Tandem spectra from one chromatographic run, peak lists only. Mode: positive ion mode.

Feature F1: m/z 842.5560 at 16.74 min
1) 210.1848 [14]
2) 212.2005 [23]
3) 314.1649 [63]
4) 316.1806 [82]
5) 317.1835 [13]
6) 332.1755 [21]
7) 334.1923 [30]
8) 569.3595 [100]
9) 570.3637 [28]
10) 571.3747 [46]

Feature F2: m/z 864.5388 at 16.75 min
1) 283.1206 [6]
2) 326.1742 [7]
3) 354.1580 [10]
4) 356.1725 [19]
5) 425.2285 [8]
6) 443.2437 [6]
7) 609.3540 [6]
8) 678.4102 [10]
9) 680.4237 [6]
10) 864.5462 [100]

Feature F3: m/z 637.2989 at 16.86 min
1) 83.0489 [4]
2) 147.1167 [21]
3) 163.0142 [3]
4) 260.9919 [10]
5) 337.0246 [33]
6) 338.0274 [5]
7) 362.2997 [5]
8) 393.0864 [43]
9) 394.0898 [7]
10) 637.3054 [100]

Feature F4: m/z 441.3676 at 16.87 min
1) 95.0857 [10]
2) 109.1005 [8]
3) 121.1015 [6]
4) 135.1170 [10]
5) 149.0955 [14]
6) 149.1328 [7]
7) 177.1616 [6]
8) 189.1634 [7]
9) 287.2369 [10]
10) 441.3729 [100]

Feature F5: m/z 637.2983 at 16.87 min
1) 83.0488 [4]
2) 147.1162 [24]
3) 163.0145 [4]
4) 260.9914 [8]
5) 307.1081 [4]
6) 337.0236 [39]
7) 362.2988 [5]
8) 393.0864 [44]
9) 394.0888 [5]
10) 637.3045 [100]

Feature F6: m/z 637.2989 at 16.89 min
1) 147.1161 [21]
2) 260.9911 [10]
3) 307.1082 [4]
4) 337.0239 [35]
5) 338.0284 [4]
6) 362.2999 [6]
7) 393.0860 [40]
8) 394.0896 [7]
9) 449.1464 [4]
10) 637.3046 [100]

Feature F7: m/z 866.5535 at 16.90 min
1) 212.1998 [6]
2) 283.1199 [10]
3) 326.1759 [11]
4) 356.1734 [31]
5) 425.2315 [11]
6) 443.2427 [7]
7) 611.3685 [11]
8) 680.4266 [16]
9) 681.4289 [5]
10) 866.5614 [100]

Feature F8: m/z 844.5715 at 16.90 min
1) 212.2002 [20]
2) 316.1805 [100]
3) 317.1836 [13]
4) 334.1918 [33]
5) 335.1945 [5]
6) 385.2393 [5]
7) 403.2498 [9]
8) 571.3749 [95]
9) 572.3785 [25]
10) 573.3818 [4]

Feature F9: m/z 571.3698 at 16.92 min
1) 127.1113 [16]
2) 144.1376 [10]
3) 212.2000 [30]
4) 222.1281 [13]
5) 254.1683 [10]
6) 272.1798 [11]
7) 316.1803 [49]
8) 334.1912 [18]
9) 403.2490 [10]
10) 571.3741 [100]

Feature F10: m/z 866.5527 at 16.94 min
1) 283.1207 [11]
2) 326.1753 [13]
3) 356.1732 [42]
4) 425.2312 [20]
5) 443.2421 [9]
6) 611.3690 [18]
7) 680.4265 [25]
8) 681.4300 [8]
9) 793.5095 [7]
10) 866.5621 [100]

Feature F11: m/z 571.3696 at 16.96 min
1) 127.1112 [18]
2) 144.1377 [11]
3) 186.1063 [12]
4) 212.2004 [36]
5) 222.1275 [11]
6) 254.1690 [18]
7) 272.1797 [15]
8) 316.1809 [66]
9) 334.1917 [15]
10) 571.3755 [100]

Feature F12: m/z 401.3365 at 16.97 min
1) 81.0697 [10]
2) 95.0857 [15]
3) 107.0858 [5]
4) 109.1012 [8]
5) 157.1009 [5]
6) 175.1108 [7]
7) 401.3420 [100]

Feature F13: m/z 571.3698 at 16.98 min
1) 127.1113 [16]
2) 144.1379 [12]
3) 186.1060 [13]
4) 204.1167 [11]
5) 212.2002 [36]
6) 254.1690 [18]
7) 272.1796 [15]
8) 316.1807 [67]
9) 334.1917 [15]
10) 571.3757 [100]

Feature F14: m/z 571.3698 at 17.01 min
1) 127.1114 [18]
2) 144.1380 [12]
3) 186.1062 [14]
4) 212.2004 [38]
5) 222.1276 [12]
6) 254.1689 [18]
7) 272.1799 [15]
8) 316.1808 [69]
9) 334.1917 [15]
10) 571.3754 [100]

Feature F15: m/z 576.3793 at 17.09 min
1) 157.1451 [6]
2) 185.1779 [4]
3) 244.2135 [15]
4) 272.2447 [17]
5) 273.2487 [4]
6) 574.4036 [5]
7) 576.3839 [100]

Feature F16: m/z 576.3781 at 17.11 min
1) 157.1452 [5]
2) 185.1752 [5]
3) 244.2147 [15]
4) 272.2456 [12]
5) 576.3831 [100]

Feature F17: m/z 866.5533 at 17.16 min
1) 212.1988 [10]
2) 283.1193 [6]
3) 356.1728 [29]
4) 357.1760 [7]
5) 425.2316 [8]
6) 443.2426 [8]
7) 596.3358 [25]
8) 611.3699 [12]
9) 680.4226 [16]
10) 866.5615 [100]

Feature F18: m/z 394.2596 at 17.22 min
1) 85.1003 [4]
2) 120.0569 [23]
3) 138.0912 [6]
4) 156.1017 [6]
5) 256.2619 [10]
6) 358.2873 [21]
7) 359.2909 [7]
8) 394.2627 [100]

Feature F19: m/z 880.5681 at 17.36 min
1) 283.1194 [10]
2) 326.1754 [10]
3) 356.1728 [27]
4) 370.1881 [11]
5) 425.2313 [6]
6) 439.2466 [8]
7) 625.3827 [9]
8) 694.4409 [18]
9) 695.4437 [7]
10) 880.5768 [100]

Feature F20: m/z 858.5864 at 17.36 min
1) 212.2000 [18]
2) 316.1799 [100]
3) 317.1835 [14]
4) 330.1958 [46]
5) 334.1905 [27]
6) 348.2064 [13]
7) 571.3745 [44]
8) 572.3768 [13]
9) 585.3895 [89]
10) 586.3926 [27]

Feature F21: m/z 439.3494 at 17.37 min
1) 95.0859 [7]
2) 133.0998 [5]
3) 135.1153 [5]
4) 137.1336 [6]
5) 149.0951 [11]
6) 287.2368 [7]
7) 439.3522 [100]

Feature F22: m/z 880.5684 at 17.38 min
1) 283.1196 [10]
2) 326.1752 [9]
3) 356.1726 [30]
4) 370.1889 [11]
5) 425.2302 [6]
6) 439.2464 [9]
7) 625.3833 [9]
8) 694.4407 [16]
9) 695.4430 [6]
10) 880.5764 [100]

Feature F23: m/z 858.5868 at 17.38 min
1) 212.2000 [19]
2) 316.1802 [100]
3) 317.1839 [14]
4) 330.1964 [47]
5) 334.1910 [28]
6) 348.2065 [15]
7) 571.3745 [47]
8) 572.3777 [13]
9) 585.3903 [96]
10) 586.3936 [28]

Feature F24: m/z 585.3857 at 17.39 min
1) 127.1116 [14]
2) 144.1369 [11]
3) 186.1063 [8]
4) 212.2006 [19]
5) 222.1286 [17]
6) 226.2157 [12]
7) 316.1802 [25]
8) 330.1974 [22]
9) 417.2632 [9]
10) 585.3892 [100]

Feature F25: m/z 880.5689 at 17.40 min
1) 283.1206 [13]
2) 326.1764 [11]
3) 356.1742 [36]
4) 370.1894 [15]
5) 425.2321 [9]
6) 439.2473 [9]
7) 625.3865 [11]
8) 694.4420 [19]
9) 695.4462 [6]
10) 880.5788 [100]

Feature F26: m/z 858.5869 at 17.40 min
1) 212.2007 [20]
2) 316.1806 [100]
3) 317.1833 [16]
4) 330.1965 [46]
5) 334.1921 [30]
6) 348.2077 [12]
7) 571.3751 [48]
8) 572.3791 [14]
9) 585.3906 [99]
10) 586.3943 [28]

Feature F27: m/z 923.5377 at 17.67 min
1) 234.1823 [4]
2) 238.0488 [4]
3) 250.1771 [5]
4) 256.0579 [6]
5) 265.1873 [6]
6) 336.1111 [12]
7) 337.1170 [7]
8) 338.1248 [9]
9) 368.1228 [6]
10) 923.5466 [100]

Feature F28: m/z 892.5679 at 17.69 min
1) 326.1769 [4]
2) 354.1572 [5]
3) 356.1730 [12]
4) 382.1898 [5]
5) 384.2054 [4]
6) 425.2310 [4]
7) 637.3854 [5]
8) 706.4406 [8]
9) 819.5255 [6]
10) 892.5767 [100]

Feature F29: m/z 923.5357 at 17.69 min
1) 234.1814 [5]
2) 250.1774 [6]
3) 256.0590 [7]
4) 265.1866 [7]
5) 336.1102 [12]
6) 337.1173 [12]
7) 338.1257 [8]
8) 921.5561 [7]
9) 923.5480 [100]

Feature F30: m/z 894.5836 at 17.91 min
1) 283.1198 [5]
2) 326.1753 [6]
3) 356.1735 [23]
4) 384.2042 [9]
5) 425.2313 [8]
6) 611.3688 [5]
7) 639.3998 [8]
8) 680.4256 [5]
9) 708.4580 [10]
10) 894.5931 [100]

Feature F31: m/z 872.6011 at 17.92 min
1) 212.1999 [14]
2) 316.1804 [100]
3) 317.1833 [15]
4) 334.1911 [18]
5) 344.2118 [48]
6) 362.2222 [11]
7) 571.3755 [45]
8) 572.3784 [13]
9) 599.4068 [81]
10) 600.4097 [26]

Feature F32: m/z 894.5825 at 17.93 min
1) 283.1199 [6]
2) 326.1755 [7]
3) 356.1731 [23]
4) 384.2041 [12]
5) 425.2310 [10]
6) 611.3693 [6]
7) 639.3991 [10]
8) 680.4269 [7]
9) 708.4567 [13]
10) 894.5923 [100]

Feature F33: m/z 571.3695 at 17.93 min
1) 127.1112 [12]
2) 144.1382 [12]
3) 204.1172 [8]
4) 212.2000 [28]
5) 222.1273 [12]
6) 254.1700 [11]
7) 272.1794 [9]
8) 316.1803 [39]
9) 334.1923 [14]
10) 571.3751 [100]

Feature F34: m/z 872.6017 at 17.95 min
1) 212.2001 [14]
2) 316.1806 [100]
3) 317.1838 [16]
4) 334.1911 [18]
5) 344.2120 [49]
6) 362.2224 [11]
7) 571.3759 [53]
8) 572.3785 [16]
9) 599.4069 [95]
10) 600.4099 [31]

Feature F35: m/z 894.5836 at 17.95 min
1) 283.1202 [6]
2) 326.1751 [7]
3) 356.1728 [25]
4) 384.2039 [12]
5) 425.2311 [12]
6) 611.3680 [6]
7) 639.3992 [11]
8) 680.4258 [7]
9) 708.4565 [14]
10) 894.5928 [100]

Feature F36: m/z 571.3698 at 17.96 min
1) 127.1116 [15]
2) 144.1378 [10]
3) 212.2004 [34]
4) 222.1276 [13]
5) 254.1692 [11]
6) 272.1798 [12]
7) 316.1808 [54]
8) 334.1919 [16]
9) 403.2505 [10]
10) 571.3747 [100]

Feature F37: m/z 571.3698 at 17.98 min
1) 127.1107 [15]
2) 144.1376 [10]
3) 212.2000 [33]
4) 222.1285 [14]
5) 254.1692 [10]
6) 272.1801 [13]
7) 316.1816 [49]
8) 334.1906 [15]
9) 403.2496 [9]
10) 571.3757 [100]

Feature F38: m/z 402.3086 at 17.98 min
1) 82.0648 [4]
2) 118.0413 [100]
3) 119.0452 [5]
4) 120.0384 [13]
5) 402.3132 [18]

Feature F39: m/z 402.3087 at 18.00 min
1) 82.0652 [4]
2) 118.0414 [100]
3) 119.0451 [6]
4) 120.0383 [14]
5) 402.3125 [20]

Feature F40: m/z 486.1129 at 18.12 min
1) 179.0631 [11]
2) 275.0262 [19]
3) 277.0398 [16]
4) 292.0292 [12]
5) 293.0370 [90]
6) 294.0384 [13]
7) 295.0354 [32]
8) 303.0325 [73]
9) 305.0311 [24]
10) 486.1166 [100]

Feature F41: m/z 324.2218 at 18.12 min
1) 95.0338 [37]
2) 102.0909 [36]
3) 108.0416 [44]
4) 116.1063 [23]
5) 122.0568 [37]
6) 207.1578 [97]
7) 239.1494 [73]
8) 251.1713 [100]
9) 294.2282 [28]
10) 324.2244 [73]

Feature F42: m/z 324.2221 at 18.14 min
1) 95.0340 [38]
2) 102.0917 [41]
3) 108.0414 [24]
4) 207.1594 [100]
5) 239.1485 [71]
6) 251.1737 [94]
7) 294.2292 [35]

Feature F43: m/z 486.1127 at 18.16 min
1) 275.0264 [21]
2) 277.0420 [12]
3) 292.0297 [12]
4) 293.0370 [86]
5) 294.0387 [13]
6) 295.0349 [29]
7) 303.0326 [100]
8) 304.0345 [11]
9) 305.0312 [30]
10) 486.1165 [83]

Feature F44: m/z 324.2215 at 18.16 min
1) 95.0333 [28]
2) 102.0907 [27]
3) 108.0424 [33]
4) 122.0568 [38]
5) 207.1585 [99]
6) 239.1476 [100]
7) 251.1729 [98]
8) 294.2265 [51]
9) 324.2255 [87]

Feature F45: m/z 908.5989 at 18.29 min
1) 283.1212 [4]
2) 326.1750 [4]
3) 356.1734 [14]
4) 370.1898 [7]
5) 384.2045 [7]
6) 653.4160 [5]
7) 694.4425 [5]
8) 722.4728 [9]
9) 835.5563 [3]
10) 908.6087 [100]

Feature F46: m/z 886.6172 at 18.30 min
1) 316.1801 [100]
2) 330.1956 [52]
3) 334.1920 [33]
4) 344.2114 [44]
5) 358.2274 [21]
6) 571.3749 [27]
7) 585.3904 [51]
8) 599.4059 [45]
9) 613.4214 [99]
10) 614.4241 [34]

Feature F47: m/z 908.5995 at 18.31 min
1) 283.1196 [4]
2) 326.1758 [5]
3) 356.1726 [13]
4) 370.1888 [6]
5) 384.2043 [7]
6) 625.3850 [4]
7) 653.4135 [6]
8) 694.4413 [5]
9) 722.4720 [11]
10) 908.6078 [100]

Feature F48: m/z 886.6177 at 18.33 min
1) 316.1803 [100]
2) 330.1954 [44]
3) 334.1911 [33]
4) 344.2111 [37]
5) 358.2276 [17]
6) 571.3738 [27]
7) 585.3890 [50]
8) 599.4060 [48]
9) 613.4207 [97]
10) 614.4246 [27]

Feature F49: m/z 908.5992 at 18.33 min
1) 283.1205 [4]
2) 326.1756 [5]
3) 356.1734 [14]
4) 370.1890 [5]
5) 384.2047 [6]
6) 653.4147 [5]
7) 694.4405 [4]
8) 722.4708 [8]
9) 906.4919 [4]
10) 908.6063 [100]

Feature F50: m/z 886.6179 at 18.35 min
1) 316.1805 [92]
2) 330.1964 [56]
3) 334.1910 [29]
4) 344.2118 [57]
5) 362.2223 [24]
6) 585.3904 [67]
7) 586.3911 [22]
8) 599.4069 [67]
9) 613.4219 [100]
10) 614.4248 [33]

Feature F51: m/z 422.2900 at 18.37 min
1) 75.0005 [5]
2) 84.0812 [5]
3) 95.0850 [7]
4) 120.0571 [22]
5) 284.2956 [10]
6) 386.3192 [33]
7) 387.3227 [6]
8) 388.3193 [8]
9) 422.2943 [100]

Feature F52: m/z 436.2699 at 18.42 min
1) 117.0342 [5]
2) 152.0021 [100]
3) 153.0055 [5]
4) 153.9999 [36]
5) 436.2727 [12]

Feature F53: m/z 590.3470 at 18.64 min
1) 86.0598 [9]
2) 114.0905 [5]
3) 157.1453 [33]
4) 227.2103 [11]
5) 244.2137 [100]
6) 245.2168 [12]
7) 274.2128 [7]
8) 504.2233 [9]

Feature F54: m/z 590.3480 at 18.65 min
1) 73.0527 [7]
2) 86.0597 [8]
3) 100.0736 [5]
4) 114.0907 [7]
5) 157.1449 [27]
6) 227.2103 [17]
7) 244.2138 [100]
8) 245.2173 [16]
9) 274.2125 [9]
10) 504.2248 [8]

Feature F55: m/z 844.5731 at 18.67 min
1) 117.0909 [5]
2) 175.1313 [3]
3) 842.1012 [12]
4) 842.6033 [11]
5) 844.5800 [100]

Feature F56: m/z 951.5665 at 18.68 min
1) 262.2136 [6]
2) 278.2098 [6]
3) 293.2186 [6]
4) 336.1112 [7]
5) 337.1185 [7]
6) 364.1435 [9]
7) 365.1489 [8]
8) 366.1562 [10]
9) 949.5809 [6]
10) 951.5773 [100]

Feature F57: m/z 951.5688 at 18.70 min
1) 262.2134 [5]
2) 278.2091 [5]
3) 336.1127 [5]
4) 337.1206 [5]
5) 352.1464 [6]
6) 364.1418 [7]
7) 365.1495 [7]
8) 366.1553 [7]
9) 949.5810 [7]
10) 951.5784 [100]

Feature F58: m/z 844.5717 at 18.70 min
1) 117.0915 [8]
2) 175.1325 [3]
3) 842.1032 [11]
4) 842.6018 [14]
5) 844.5792 [100]

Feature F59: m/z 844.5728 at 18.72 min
1) 117.0913 [6]
2) 175.1311 [4]
3) 842.0994 [9]
4) 842.6064 [12]
5) 844.5788 [100]

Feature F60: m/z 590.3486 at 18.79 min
1) 73.0526 [4]
2) 86.0603 [7]
3) 157.1455 [31]
4) 158.1501 [4]
5) 227.2115 [14]
6) 244.2139 [100]
7) 245.2173 [13]
8) 274.2113 [8]
9) 504.2250 [8]
10) 505.2274 [5]

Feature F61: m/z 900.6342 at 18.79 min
1) 240.2319 [18]
2) 316.1805 [53]
3) 334.1910 [15]
4) 344.2118 [89]
5) 345.2151 [14]
6) 362.2227 [31]
7) 599.4061 [100]
8) 600.4095 [33]
9) 627.4376 [45]
10) 628.4409 [15]

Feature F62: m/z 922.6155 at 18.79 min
1) 354.2058 [4]
2) 356.1735 [10]
3) 384.2044 [19]
4) 453.2628 [5]
5) 639.4003 [10]
6) 667.4320 [4]
7) 708.4568 [11]
8) 736.4886 [5]
9) 849.5719 [5]
10) 922.6243 [100]

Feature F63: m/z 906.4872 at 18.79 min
1) 504.2244 [45]
2) 505.2256 [22]
3) 506.2268 [15]
4) 534.2227 [43]
5) 535.2254 [20]
6) 536.2239 [18]
7) 876.4960 [40]
8) 877.5002 [29]
9) 878.5001 [18]
10) 906.4944 [100]

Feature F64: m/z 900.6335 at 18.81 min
1) 240.2312 [19]
2) 316.1806 [57]
3) 334.1911 [12]
4) 344.2119 [100]
5) 345.2148 [16]
6) 362.2228 [28]
7) 599.4064 [85]
8) 600.4096 [26]
9) 627.4378 [39]
10) 628.4407 [13]

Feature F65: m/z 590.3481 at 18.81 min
1) 73.0519 [4]
2) 86.0598 [7]
3) 114.0910 [4]
4) 157.1456 [32]
5) 227.2114 [14]
6) 244.2139 [100]
7) 245.2170 [16]
8) 274.2120 [8]
9) 504.2263 [7]
10) 505.2268 [4]

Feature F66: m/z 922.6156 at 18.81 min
1) 311.1525 [4]
2) 354.2062 [5]
3) 356.1746 [11]
4) 384.2050 [17]
5) 453.2620 [5]
6) 639.3994 [8]
7) 708.4567 [8]
8) 736.4874 [4]
9) 849.5712 [5]
10) 922.6247 [100]

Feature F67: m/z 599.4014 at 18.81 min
1) 212.1998 [17]
2) 240.2317 [19]
3) 250.1593 [9]
4) 272.1797 [9]
5) 296.1937 [9]
6) 316.1794 [30]
7) 334.1905 [11]
8) 344.2114 [26]
9) 362.2236 [10]
10) 599.4059 [100]

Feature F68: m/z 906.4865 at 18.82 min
1) 504.2251 [45]
2) 505.2271 [24]
3) 506.2260 [16]
4) 534.2230 [46]
5) 535.2249 [20]
6) 536.2271 [15]
7) 876.4990 [48]
8) 877.5004 [30]
9) 878.5008 [18]
10) 906.4951 [100]

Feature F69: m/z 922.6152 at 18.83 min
1) 311.1517 [4]
2) 356.1729 [13]
3) 384.2046 [17]
4) 453.2633 [4]
5) 639.3985 [7]
6) 667.4310 [5]
7) 708.4568 [9]
8) 736.4886 [5]
9) 849.5697 [4]
10) 922.6226 [100]

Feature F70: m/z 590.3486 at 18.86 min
1) 73.0519 [4]
2) 86.0599 [7]
3) 100.0758 [4]
4) 127.1113 [4]
5) 157.1452 [27]
6) 227.2112 [14]
7) 244.2141 [100]
8) 245.2164 [13]
9) 274.2113 [9]
10) 504.2267 [7]

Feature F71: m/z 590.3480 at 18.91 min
1) 73.0524 [6]
2) 86.0596 [8]
3) 157.1450 [31]
4) 189.1339 [7]
5) 227.2104 [12]
6) 244.2139 [100]
7) 245.2161 [16]

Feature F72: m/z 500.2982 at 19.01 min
1) 147.1165 [14]
2) 248.0458 [9]
3) 276.0528 [100]
4) 277.0562 [14]
5) 332.1155 [37]
6) 388.1783 [49]
7) 389.1807 [9]
8) 444.2403 [59]
9) 445.2419 [17]
10) 500.3032 [21]

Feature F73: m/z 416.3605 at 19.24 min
1) 312.3262 [18]
2) 313.3277 [3]
3) 416.3651 [100]

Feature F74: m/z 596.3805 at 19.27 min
1) 244.2143 [12]
2) 327.0770 [26]
3) 383.1404 [75]
4) 384.1426 [20]
5) 439.2032 [91]
6) 440.2065 [27]
7) 495.2646 [12]
8) 551.3270 [100]
9) 552.3284 [34]
10) 596.3857 [60]

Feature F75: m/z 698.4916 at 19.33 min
1) 111.0439 [4]
2) 115.0865 [8]
3) 119.0852 [100]
4) 120.0888 [9]
5) 129.0542 [6]
6) 135.0802 [4]
7) 653.4409 [12]
8) 654.4446 [4]
9) 696.5967 [4]
10) 698.4980 [26]

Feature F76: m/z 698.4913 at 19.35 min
1) 111.0433 [4]
2) 115.0863 [9]
3) 119.0850 [100]
4) 120.0882 [9]
5) 129.0540 [6]
6) 135.0805 [5]
7) 653.4388 [11]
8) 654.4429 [4]
9) 696.5934 [4]
10) 698.4968 [26]

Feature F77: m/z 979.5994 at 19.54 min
1) 262.2127 [7]
2) 276.1932 [7]
3) 278.2076 [12]
4) 293.2195 [10]
5) 364.1420 [17]
6) 365.1478 [14]
7) 366.1555 [11]
8) 394.1400 [7]
9) 396.1551 [10]
10) 979.6069 [100]

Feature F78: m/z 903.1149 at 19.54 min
1) 117.0907 [6]
2) 175.1320 [3]
3) 900.1431 [9]
4) 900.6425 [12]
5) 901.1461 [7]
6) 901.6148 [8]
7) 903.1218 [100]

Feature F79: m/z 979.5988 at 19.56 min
1) 262.2130 [7]
2) 276.1927 [8]
3) 278.2086 [11]
4) 284.0900 [6]
5) 293.2187 [7]
6) 364.1414 [15]
7) 365.1480 [17]
8) 366.1556 [13]
9) 396.1542 [10]
10) 979.6064 [100]

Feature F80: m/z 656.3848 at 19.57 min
1) 270.1022 [24]
2) 295.1585 [25]
3) 324.1491 [34]
4) 325.1565 [46]
5) 327.1723 [22]
6) 357.1478 [23]
7) 596.3954 [56]
8) 626.3940 [70]
9) 627.3960 [25]
10) 656.3911 [100]

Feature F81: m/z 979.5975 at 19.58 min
1) 206.1511 [6]
2) 262.2144 [8]
3) 276.1934 [9]
4) 278.2083 [11]
5) 364.1418 [16]
6) 365.1492 [14]
7) 366.1560 [13]
8) 383.1613 [6]
9) 396.1544 [12]
10) 979.6086 [100]

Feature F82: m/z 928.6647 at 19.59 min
1) 240.2310 [15]
2) 316.1793 [8]
3) 344.2122 [86]
4) 345.2158 [13]
5) 362.2225 [30]
6) 431.2799 [7]
7) 599.4071 [12]
8) 627.4374 [100]
9) 628.4406 [31]
10) 655.4711 [9]

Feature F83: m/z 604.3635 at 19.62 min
1) 73.0522 [7]
2) 86.0600 [6]
3) 157.1458 [34]
4) 185.1767 [11]
5) 227.2113 [17]
6) 244.2138 [100]
7) 245.2169 [13]
8) 272.2454 [32]
9) 274.2115 [7]
10) 504.2257 [6]

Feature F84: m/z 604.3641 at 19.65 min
1) 128.1076 [6]
2) 157.1453 [26]
3) 185.1761 [12]
4) 227.2106 [11]
5) 244.2136 [100]
6) 245.2159 [13]
7) 272.2452 [38]
8) 273.2480 [7]
9) 274.2110 [10]
10) 504.2229 [10]

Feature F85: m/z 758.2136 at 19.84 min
1) 73.0469 [40]
2) 147.0649 [48]
3) 149.0446 [45]
4) 221.0839 [38]
5) 239.0944 [28]
6) 281.0504 [60]
7) 299.0617 [63]
8) 341.0178 [28]
9) 359.0278 [34]
10) 758.2198 [100]

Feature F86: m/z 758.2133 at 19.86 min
1) 73.0468 [44]
2) 147.0649 [55]
3) 149.0443 [49]
4) 221.0837 [41]
5) 225.0421 [27]
6) 281.0508 [80]
7) 299.0617 [65]
8) 341.0173 [28]
9) 359.0277 [28]
10) 758.2213 [100]

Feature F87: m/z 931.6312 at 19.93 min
1) 117.0907 [7]
2) 175.1323 [3]
3) 929.1614 [13]
4) 929.6677 [16]
5) 931.6432 [100]

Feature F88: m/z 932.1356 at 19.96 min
1) 117.0904 [5]
2) 929.1633 [11]
3) 929.6642 [13]
4) 930.1674 [8]
5) 932.1449 [100]

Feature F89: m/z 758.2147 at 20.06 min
1) 73.0469 [44]
2) 147.0652 [59]
3) 149.0446 [47]
4) 221.0835 [46]
5) 225.0430 [28]
6) 281.0508 [86]
7) 299.0607 [68]
8) 341.0174 [45]
9) 359.0280 [36]
10) 758.2204 [100]

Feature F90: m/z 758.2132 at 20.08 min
1) 73.0469 [51]
2) 147.0654 [60]
3) 149.0447 [58]
4) 221.0842 [51]
5) 281.0506 [88]
6) 299.0625 [71]
7) 341.0179 [42]
8) 355.0696 [30]
9) 359.0287 [40]
10) 758.2224 [100]

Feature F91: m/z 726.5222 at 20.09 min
1) 91.0539 [3]
2) 111.0442 [5]
3) 119.0853 [100]
4) 120.0887 [7]
5) 129.0546 [6]
6) 133.0643 [2]
7) 135.0799 [4]
8) 681.4718 [10]
9) 682.4753 [5]
10) 726.5308 [29]

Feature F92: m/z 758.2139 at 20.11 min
1) 73.0470 [50]
2) 147.0650 [62]
3) 149.0446 [57]
4) 221.0838 [55]
5) 239.0943 [28]
6) 281.0505 [92]
7) 299.0613 [68]
8) 341.0177 [41]
9) 359.0286 [37]
10) 758.2204 [100]

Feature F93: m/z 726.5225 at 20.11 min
1) 83.0494 [2]
2) 111.0440 [5]
3) 119.0852 [100]
4) 120.0887 [10]
5) 129.0540 [6]
6) 133.0642 [2]
7) 135.0804 [5]
8) 681.4731 [10]
9) 682.4755 [4]
10) 726.5306 [29]

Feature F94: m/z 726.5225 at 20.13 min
1) 91.0540 [3]
2) 111.0441 [4]
3) 119.0851 [100]
4) 120.0890 [8]
5) 129.0545 [6]
6) 133.0651 [3]
7) 135.0802 [5]
8) 681.4708 [10]
9) 682.4733 [4]
10) 726.5285 [31]

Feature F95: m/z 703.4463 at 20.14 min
1) 137.0681 [19]
2) 391.2909 [5]
3) 563.5054 [11]
4) 703.4545 [100]

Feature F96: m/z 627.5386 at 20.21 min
1) 129.1019 [4]
2) 203.1062 [12]
3) 251.1718 [4]
4) 259.1694 [100]
5) 260.1732 [14]
6) 324.2264 [6]
7) 369.3843 [8]
8) 568.3627 [5]
9) 598.3628 [7]
10) 627.5460 [39]

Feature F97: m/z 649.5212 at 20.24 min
1) 117.0902 [5]
2) 647.4280 [9]
3) 649.5264 [100]

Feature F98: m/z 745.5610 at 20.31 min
1) 151.0836 [17]
2) 152.0675 [5]
3) 197.0897 [5]
4) 433.3030 [56]
5) 434.3089 [13]
6) 745.5681 [100]

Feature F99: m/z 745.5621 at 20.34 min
1) 151.0838 [22]
2) 152.0688 [4]
3) 197.0886 [6]
4) 433.3034 [63]
5) 434.3083 [18]
6) 745.5684 [100]

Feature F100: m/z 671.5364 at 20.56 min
1) 373.2803 [4]
2) 629.3712 [17]
3) 630.3774 [7]
4) 669.5272 [9]
5) 671.5417 [100]

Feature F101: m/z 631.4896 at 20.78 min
1) 362.1881 [6]
2) 418.2502 [30]
3) 419.2545 [8]
4) 474.3130 [96]
5) 475.3169 [26]
6) 530.3773 [18]
7) 531.3798 [8]
8) 586.4374 [100]
9) 587.4420 [40]
10) 588.4441 [7]

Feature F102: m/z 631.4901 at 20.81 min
1) 362.1893 [7]
2) 418.2504 [32]
3) 419.2533 [8]
4) 474.3126 [90]
5) 475.3166 [26]
6) 530.3754 [20]
7) 531.3790 [7]
8) 586.4377 [100]
9) 587.4407 [40]
10) 588.4454 [7]

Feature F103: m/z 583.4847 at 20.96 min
1) 471.3017 [2]
2) 581.4731 [11]
3) 583.4894 [100]

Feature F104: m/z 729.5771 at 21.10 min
1) 727.5659 [6]
2) 729.5833 [100]

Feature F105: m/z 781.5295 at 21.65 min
1) 257.0760 [4]
2) 425.2297 [7]
3) 763.5272 [8]
4) 781.5355 [100]

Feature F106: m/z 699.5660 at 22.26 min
1) 117.0902 [4]
2) 137.0672 [4]
3) 697.5588 [12]
4) 699.5743 [100]

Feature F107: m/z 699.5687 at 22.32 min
1) 117.0903 [3]
2) 699.5741 [100]

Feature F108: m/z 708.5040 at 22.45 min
1) 115.0863 [22]
2) 439.2031 [25]
3) 495.2658 [100]
4) 496.2676 [26]
5) 551.3282 [47]
6) 552.3325 [19]
7) 607.3896 [13]
8) 663.4533 [59]
9) 664.4566 [25]
10) 708.5103 [81]

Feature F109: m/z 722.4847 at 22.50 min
1) 439.2029 [30]
2) 440.2069 [7]
3) 495.2663 [100]
4) 496.2699 [30]
5) 551.3286 [40]
6) 552.3320 [14]
7) 607.3906 [6]
8) 663.4512 [11]
9) 664.4545 [5]
10) 685.4333 [8]

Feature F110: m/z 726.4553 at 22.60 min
1) 685.4356 [100]
2) 686.4387 [46]
3) 687.4442 [10]

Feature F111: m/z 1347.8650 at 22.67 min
1) 685.4361 [100]
2) 686.4391 [44]
3) 687.4423 [10]
4) 1023.1380 [4]
5) 1347.8789 [65]

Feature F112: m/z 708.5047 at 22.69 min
1) 115.0866 [17]
2) 439.2046 [26]
3) 495.2673 [100]
4) 496.2712 [30]
5) 551.3306 [42]
6) 552.3342 [16]
7) 607.3929 [12]
8) 663.4539 [46]
9) 664.4589 [18]
10) 708.5127 [59]

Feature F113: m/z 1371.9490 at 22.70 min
1) 607.3944 [8]
2) 608.3973 [4]
3) 663.4550 [51]
4) 664.4573 [24]
5) 665.4623 [5]
6) 708.5126 [100]
7) 709.5164 [50]
8) 710.5182 [9]
9) 1371.9631 [5]

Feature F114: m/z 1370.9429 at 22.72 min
1) 607.3909 [9]
2) 608.3934 [4]
3) 663.4542 [58]
4) 664.4580 [25]
5) 665.4626 [6]
6) 708.5124 [100]
7) 709.5154 [49]
8) 710.5178 [10]
9) 1370.9540 [6]

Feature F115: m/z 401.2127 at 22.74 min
1) 147.1166 [19]
2) 262.0511 [19]
3) 278.0813 [22]
4) 352.6780 [100]
5) 353.1798 [41]
6) 353.6777 [42]
7) 354.1780 [18]
8) 360.1900 [16]
9) 380.7032 [18]
10) 389.7078 [25]

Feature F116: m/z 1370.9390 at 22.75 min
1) 607.3917 [9]
2) 608.3923 [4]
3) 663.4539 [58]
4) 664.4573 [23]
5) 665.4586 [4]
6) 707.5908 [4]
7) 708.5107 [100]
8) 709.5142 [48]
9) 710.5170 [9]
10) 1370.9541 [6]

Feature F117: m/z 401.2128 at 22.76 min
1) 147.1162 [16]
2) 262.0488 [21]
3) 278.0807 [22]
4) 352.6779 [100]
5) 353.1799 [43]
6) 353.6765 [40]
7) 354.1768 [17]
8) 360.1892 [19]
9) 380.7040 [18]
10) 389.7079 [19]

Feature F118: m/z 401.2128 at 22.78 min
1) 147.1164 [20]
2) 191.1428 [23]
3) 262.0497 [28]
4) 278.0820 [25]
5) 352.6786 [100]
6) 353.1795 [43]
7) 353.6775 [44]
8) 354.1781 [16]
9) 389.7088 [19]
10) 390.7080 [14]

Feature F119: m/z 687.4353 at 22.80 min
1) 685.4349 [100]
2) 687.4410 [14]

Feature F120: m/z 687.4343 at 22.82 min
1) 685.4357 [100]
2) 687.4416 [16]

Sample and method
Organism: Burkholderia
Acquired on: impact
Time: 48 h
Extract: ethyl acetate
Medium: LB
Strain: Burkholderia cenocepacia K56-2
Title: Burkholderia trimethoprim LB
MassIVE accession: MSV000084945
